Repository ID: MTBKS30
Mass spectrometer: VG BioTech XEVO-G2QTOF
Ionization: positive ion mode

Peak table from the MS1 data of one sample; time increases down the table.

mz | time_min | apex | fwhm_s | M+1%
610.269 | 6.67 | 6.6e2 | 4 | -
201.164 | 6.67 | 4.6e2 | 16 | -
593.286 | 6.67 | 3.7e2 | 6 | -
285.187 | 6.67 | 3.7e2 | 8 | -
135.080 | 6.67 | 2.9e2 | 14 | -
95.087 | 6.67 | 2.5e2 | 11 | -
588.342 | 6.67 | 2.2e2 | 4 | -
602.322 | 6.67 | 1.8e2 | 5 | -
221.185 | 6.67 | 1.4e2 | 6 | -
173.132 | 6.67 | 1.3e2 | 18 | -
147.117 | 6.69 | 5.4e2 | 13 | -
609.254 | 6.69 | 5.3e2 | 6 | -
161.132 | 6.69 | 5.0e2 | 9 | -
121.101 | 6.69 | 4.3e2 | 5 | -
135.117 | 6.69 | 3.6e2 | 10 | -
119.086 | 6.69 | 2.6e2 | 10 | -
109.100 | 6.69 | 2.5e2 | 19 | -
123.119 | 6.69 | 2.4e2 | 6 | -
145.099 | 6.69 | 1.9e2 | 7 | -
387.266 | 6.71 | 6.0e2 | 6 | -
123.081 | 6.71 | 3.7e2 | 7 | -
505.303 | 6.71 | 3.0e2 | 10 | -
219.175 | 6.71 | 2.8e2 | 8 | -
771.342 | 6.71 | 2.5e2 | 8 | -
159.118 | 6.71 | 1.7e2 | 8 | -
177.163 | 6.71 | 1.7e2 | 10 | -
301.219 | 6.71 | 1.3e2 | 6 | -
789.328 | 6.73 | 4.6e2 | 5 | -
692.351 | 6.73 | 3.1e2 | 5 | -
692.376 | 6.73 | 3.0e2 | 8 | -
251.178 | 6.73 | 2.2e2 | 6 | -
691.261 | 6.75 | 4.4e2 | 8 | -
145.049 | 6.79 | 5.4e2 | 8 | -
123.116 | 6.79 | 3.8e2 | 8 | -
159.028 | 6.79 | 3.4e2 | 9 | -
322.987 | 6.79 | 3.1e2 | 9 | -
221.191 | 6.79 | 1.9e2 | 7 | -
502.279 | 6.81 | 4.9e2 | 5 | -
417.239 | 6.81 | 4.1e2 | 13 | -
523.204 | 6.81 | 3.3e2 | 6 | -
90.506 | 6.81 | 3.1e2 | 7 | -
488.313 | 6.81 | 3.1e2 | 9 | -
364.013 | 6.81 | 2.2e2 | 7 | -
85.027 | 6.81 | 1.8e2 | 9 | -
452.244 | 6.83 | 6.8e2 | 9 | -
485.255 | 6.83 | 6.0e2 | 15 | -
270.190 | 6.83 | 3.1e2 | 4 | -
155.085 | 6.83 | 2.8e2 | 17 | -
387.228 | 6.83 | 2.2e2 | 7 | -
299.169 | 6.83 | 1.4e2 | 9 | -
959.557 | 6.85 | 4.6e2 | 8 | -
992.567 | 6.85 | 4.2e2 | 8 | -
249.159 | 6.85 | 2.1e2 | 16 | -
247.144 | 6.88 | 7.4e2 | 12 | -
991.543 | 6.88 | 6.5e2 | 8 | -
281.150 | 6.88 | 6.2e2 | 13 | -
397.213 | 6.88 | 6.2e2 | 8 | -
407.293 | 6.88 | 4.0e2 | 16 | -
1014.476 | 6.88 | 3.6e2 | 10 | 33
514.235 | 6.88 | 2.7e2 | 13 | -
633.339 | 6.88 | 2.2e2 | 11 | -
634.323 | 6.88 | 2.1e2 | 16 | -
304.121 | 6.92 | 8.8e2 | 10 | -
247.148 | 6.92 | 7.2e2 | 10 | -
518.311 | 6.92 | 7.0e2 | 10 | 22
263.143 | 6.92 | 6.2e2 | 11 | -
530.313 | 6.92 | 6.0e2 | 11 | 46
151.074 | 6.92 | 5.7e2 | 9 | -
637.342 | 6.92 | 4.8e2 | 6 | -
990.566 | 6.92 | 3.8e2 | 8 | -
107.086 | 6.92 | 3.5e2 | 21 | -
498.221 | 6.92 | 3.2e2 | 9 | -
741.388 | 6.92 | 2.8e2 | 7 | -
507.222 | 6.92 | 2.8e2 | 11 | -
284.109 | 6.95 | 8.4e2 | 10 | -
506.232 | 6.95 | 7.8e2 | 7 | -
305.118 | 6.95 | 5.4e2 | 10 | -
282.605 | 6.95 | 5.1e2 | 8 | -
565.204 | 6.95 | 4.1e2 | 12 | -
95.085 | 6.95 | 2.5e2 | 12 | -
571.336 | 6.95 | 2.0e2 | 13 | -
304.615 | 6.95 | 1.8e2 | 8 | -
190.958 | 6.95 | 1.8e2 | 17 | -
153.130 | 6.95 | 1.4e2 | 8 | -
211.113 | 6.98 | 1.8e2 | 16 | -
957.556 | 6.98 | 1.6e2 | 8 | -
1104.582 | 6.98 | 1.4e2 | 14 | -
441.296 | 6.99 | 2.2e2 | 15 | -
158.000 | 6.99 | 2.1e2 | 13 | -
996.492 | 7.01 | 7.6e2 | 4 | -
472.278 | 7.01 | 6.5e2 | 8 | -
676.267 | 7.01 | 4.4e2 | 8 | -
454.261 | 7.01 | 3.8e2 | 10 | -
309.181 | 7.01 | 2.5e2 | 10 | -
509.229 | 7.06 | 8.7e2 | 7 | 17
489.300 | 7.06 | 4.6e2 | 6 | -
443.315 | 7.06 | 5.2e2 | 5 | -
324.216 | 7.06 | 3.7e2 | 5 | -
539.259 | 7.06 | 2.4e2 | 4 | -
128.948 | 7.06 | 1.7e2 | 9 | -
113.017 | 7.06 | 1.6e2 | 5 | -
223.065 | 7.06 | 1.4e2 | 5 | -
470.271 | 7.07 | 3.7e2 | 5 | -
158.004 | 7.07 | 3.1e2 | 6 | -
470.255 | 7.07 | 3.1e2 | 4 | -
530.321 | 7.07 | 2.4e2 | 12 | -
130.009 | 7.08 | 1.9e2 | 7 | -
1104.350 | 7.08 | 1.8e2 | 8 | 92
183.136 | 7.09 | 1.4e2 | 15 | -
311.220 | 7.10 | 3.5e2 | 4 | -
125.099 | 7.10 | 2.2e2 | 4 | -
169.976 | 7.10 | 2.0e2 | 11 | -
141.982 | 7.10 | 1.9e2 | 3 | -
140.994 | 7.10 | 1.6e2 | 8 | -
502.274 | 7.10 | 3.2e2 | 9 | -
533.323 | 7.10 | 2.9e2 | 2 | -
973.562 | 7.10 | 2.7e2 | 9 | -
974.518 | 7.10 | 1.7e2 | 7 | -
972.558 | 7.10 | 1.6e2 | 3 | -
472.268 | 7.11 | 2.0e2 | 4 | -
163.039 | 7.11 | 1.8e2 | 11 | -
156.993 | 7.11 | 1.4e2 | 6 | -
121.063 | 7.11 | 1.4e2 | 4 | -
284.177 | 7.11 | 1.3e2 | 2 | -
525.217 | 7.12 | 5.0e2 | 5 | -
504.286 | 7.12 | 3.7e2 | 3 | 49
675.264 | 7.12 | 2.0e2 | 2 | -
149.132 | 7.12 | 1.8e2 | 8 | -
182.965 | 7.12 | 1.7e2 | 5 | -
531.317 | 7.12 | 1.6e2 | 9 | -
624.352 | 7.12 | 1.4e2 | 4 | -
111.520 | 7.13 | 3.0e2 | 6 | -
465.228 | 7.13 | 2.9e2 | 3 | -
509.250 | 7.13 | 2.1e2 | 6 | -
532.319 | 7.13 | 5.1e2 | 6 | -
167.140 | 7.13 | 1.7e2 | 3 | -
183.140 | 7.13 | 1.4e2 | 2 | -
225.148 | 7.13 | 1.3e2 | 7 | -
532.337 | 7.15 | 6.2e2 | 6 | -
311.203 | 7.15 | 2.1e2 | 5 | -
525.237 | 7.15 | 1.9e2 | 12 | -
153.128 | 7.15 | 1.7e2 | 14 | -
486.248 | 7.16 | 4.3e2 | 5 | -
530.299 | 7.16 | 3.7e2 | 9 | -
488.305 | 7.16 | 3.4e2 | 4 | -
125.096 | 7.16 | 1.7e2 | 5 | -
507.299 | 7.16 | 1.5e2 | 6 | -
284.170 | 7.19 | 2.9e2 | 7 | -
977.574 | 7.19 | 2.7e2 | 8 | -
305.121 | 7.19 | 1.7e2 | 8 | -
266.165 | 7.19 | 1.5e2 | 6 | -
171.099 | 7.20 | 7.8e2 | 6 | -
974.564 | 7.20 | 5.5e2 | 6 | -
417.242 | 7.20 | 2.8e2 | 6 | -
465.236 | 7.20 | 2.1e2 | 8 | -
128.952 | 7.20 | 1.5e2 | 8 | -
455.286 | 7.20 | 1.3e2 | 6 | -
158.961 | 7.21 | 5.8e2 | 25 | -
500.310 | 7.21 | 2.2e2 | 7 | -
171.079 | 7.21 | 2.2e2 | 6 | -
147.115 | 7.21 | 2.0e2 | 11 | -
972.544 | 7.21 | 1.9e2 | 14 | -
993.493 | 7.21 | 1.6e2 | 6 | -
397.213 | 7.23 | 7.6e2 | 7 | -
203.177 | 7.23 | 6.3e2 | 12 | -
976.444 | 7.23 | 6.3e2 | 6 | -
483.237 | 7.23 | 4.0e2 | 10 | -
436.247 | 7.23 | 3.6e2 | 8 | -
167.143 | 7.23 | 2.3e2 | 14 | -
204.184 | 7.23 | 2.2e2 | 11 | -
281.154 | 7.25 | 8.6e2 | 7 | 18
263.140 | 7.25 | 5.2e2 | 7 | -
405.243 | 7.25 | 3.6e2 | 6 | -
156.989 | 7.25 | 1.8e2 | 26 | -
972.523 | 7.27 | 1.5e2 | 13 | -
123.077 | 7.31 | 1.6e2 | 4 | -
135.081 | 7.32 | 2.2e2 | 8 | -
449.225 | 7.32 | 1.9e2 | 2 | -
1104.337 | 7.32 | 1.6e2 | 10 | -
251.136 | 7.32 | 1.3e2 | 11 | -
121.065 | 7.33 | 2.6e2 | 3 | -
186.953 | 7.33 | 1.4e2 | 12 | -
190.958 | 7.33 | 1.4e2 | 10 | -
467.244 | 7.35 | 1.9e2 | 12 | -
171.144 | 7.36 | 1.5e2 | 7 | -
188.956 | 7.36 | 1.5e2 | 6 | -
504.293 | 7.37 | 2.9e2 | 8 | -
135.080 | 7.37 | 2.9e2 | 14 | -
263.139 | 7.37 | 2.8e2 | 9 | -
217.159 | 7.37 | 2.0e2 | 10 | -
199.170 | 7.37 | 1.7e2 | 18 | -
959.548 | 7.39 | 8.5e2 | 6 | -
285.610 | 7.39 | 6.4e2 | 8 | -
143.069 | 7.39 | 5.6e2 | 5 | -
472.292 | 7.39 | 4.3e2 | 7 | -
264.103 | 7.39 | 3.8e2 | 7 | -
295.206 | 7.39 | 2.6e2 | 9 | -
171.104 | 7.39 | 2.1e2 | 6 | -
995.490 | 7.39 | 1.8e2 | 7 | -
974.556 | 7.39 | 1.3e2 | 7 | -
